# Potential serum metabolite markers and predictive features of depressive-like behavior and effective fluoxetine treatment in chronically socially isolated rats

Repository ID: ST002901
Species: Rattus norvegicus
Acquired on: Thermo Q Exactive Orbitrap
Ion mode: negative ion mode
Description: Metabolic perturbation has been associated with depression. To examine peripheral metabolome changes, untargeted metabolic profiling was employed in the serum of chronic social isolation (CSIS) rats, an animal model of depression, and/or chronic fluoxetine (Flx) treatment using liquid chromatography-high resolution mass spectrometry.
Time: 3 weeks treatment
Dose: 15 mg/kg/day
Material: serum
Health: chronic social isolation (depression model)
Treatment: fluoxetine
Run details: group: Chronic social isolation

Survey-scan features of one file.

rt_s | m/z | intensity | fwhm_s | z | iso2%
826 | 405.000 | 1.2e4 | 36 | - | -
826 | 127.941 | 1.1e4 | 79 | - | -
826 | 306.999 | 1.0e4 | 36 | - | -
826 | 116.045 | 9.2e3 | 43 | - | -
826 | 294.179 | 8.5e3 | 23 | - | -
826 | 259.120 | 8.5e3 | 20 | - | -
826 | 152.036 | 7.9e3 | 63 | - | -
829 | 240.911 | 1.3e4 | 89 | - | -
829 | 75.967 | 8.4e3 | 23 | - | -
829 | 171.067 | 8.3e3 | 105 | - | -
832 | 333.059 | 1.9e5 | 13 | - | -
832 | 77.015 | 9.3e3 | 26 | - | -
832 | 114.935 | 8.8e3 | 46 | - | -
836 | 135.031 | 3.6e5 | 50 | - | -
836 | 356.099 | 6.6e4 | 13 | - | -
836 | 159.870 | 2.6e4 | 39 | - | -
836 | 78.959 | 1.9e4 | 46 | - | -
836 | 98.908 | 1.9e4 | 125 | - | -
836 | 482.102 | 1.5e4 | 20 | - | -
836 | 162.021 | 1.1e4 | 129 | - | -
836 | 146.026 | 9.6e3 | 188 | - | -
836 | 140.011 | 8.1e3 | 158 | - | -
836 | 277.054 | 7.1e3 | 26 | - | -
839 | 370.088 | 2.1e5 | 20 | 1 | -
839 | 559.204 | 1.9e5 | 13 | 1 | -
839 | 155.875 | 1.8e5 | 39 | - | -
839 | 346.127 | 1.4e5 | 16 | 1 | -
839 | 157.873 | 7.5e4 | 43 | - | -
839 | 292.072 | 5.5e4 | 16 | - | -
839 | 627.191 | 4.9e4 | 13 | - | -
839 | 163.909 | 3.7e4 | 16 | - | -
839 | 168.044 | 3.3e4 | 13 | - | -
839 | 319.091 | 2.8e4 | 16 | - | -
839 | 204.048 | 2.6e4 | 23 | - | -
839 | 448.031 | 2.6e4 | 16 | - | -
839 | 75.527 | 2.4e4 | 13 | - | -
839 | 152.997 | 2.3e4 | 13 | - | -
839 | 186.924 | 2.1e4 | 23 | - | -
839 | 78.959 | 2.1e4 | 16 | - | -
839 | 402.026 | 1.7e4 | 13 | - | -
